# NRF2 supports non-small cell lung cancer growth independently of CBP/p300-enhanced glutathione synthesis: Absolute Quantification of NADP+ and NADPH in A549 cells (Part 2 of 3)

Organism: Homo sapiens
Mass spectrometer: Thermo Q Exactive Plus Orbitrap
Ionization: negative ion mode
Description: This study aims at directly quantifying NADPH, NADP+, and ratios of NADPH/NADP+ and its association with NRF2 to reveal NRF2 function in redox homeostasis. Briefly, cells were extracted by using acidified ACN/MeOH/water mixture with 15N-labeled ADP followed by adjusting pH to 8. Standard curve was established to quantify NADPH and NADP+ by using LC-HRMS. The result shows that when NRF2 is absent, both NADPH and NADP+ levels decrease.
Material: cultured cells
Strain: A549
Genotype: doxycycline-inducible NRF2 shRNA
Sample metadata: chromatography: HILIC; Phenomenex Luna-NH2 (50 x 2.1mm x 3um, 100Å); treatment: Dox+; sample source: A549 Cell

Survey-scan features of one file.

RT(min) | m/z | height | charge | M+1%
1.10 | 84.991 | 9.3e4 | - | -
1.10 | 184.977 | 9.1e4 | - | -
1.10 | 177.023 | 7.2e4 | - | -
1.10 | 196.033 | 6.6e4 | - | -
1.10 | 121.944 | 6.5e4 | - | -
1.10 | 227.139 | 6.4e4 | - | -
1.10 | 240.926 | 6.4e4 | - | -
1.11 | 228.986 | 1.0e5 | - | -
1.11 | 360.977 | 8.4e4 | - | -
1.11 | 312.901 | 7.3e4 | - | -
1.11 | 152.003 | 7.1e4 | - | -
1.11 | 352.978 | 7.0e4 | - | -
1.11 | 234.981 | 7.0e4 | - | -
1.11 | 112.986 | 1.4e6 | - | -
1.11 | 96.922 | 8.4e5 | - | -
1.11 | 132.947 | 4.5e5 | - | -
1.11 | 185.994 | 2.6e5 | - | -
1.11 | 222.969 | 2.4e5 | - | -
1.11 | 156.965 | 1.8e5 | - | -
1.11 | 134.944 | 1.5e5 | - | -
1.11 | 248.017 | 1.0e5 | - | -
1.11 | 282.937 | 9.8e4 | - | -
1.11 | 196.023 | 9.1e4 | - | -
1.11 | 201.968 | 7.4e4 | - | -
1.11 | 216.863 | 7.1e4 | - | -
1.12 | 146.983 | 1.2e6 | - | -
1.12 | 162.957 | 2.6e5 | - | -
1.12 | 290.936 | 1.5e5 | - | -
1.12 | 187.010 | 1.5e5 | - | -
1.12 | 266.963 | 1.3e5 | - | -
1.12 | 256.935 | 9.2e4 | - | -
1.12 | 342.949 | 7.9e4 | - | -
1.12 | 214.867 | 7.5e4 | - | -
1.12 | 272.908 | 7.1e4 | - | -
1.12 | 169.977 | 6.8e4 | - | -
1.12 | 89.028 | 4.8e5 | 1 | 12
1.12 | 172.082 | 4.1e5 | - | -
1.12 | 89.022 | 3.8e5 | - | -
1.12 | 206.980 | 1.4e5 | - | -
1.13 | 252.915 | 1.2e5 | - | -
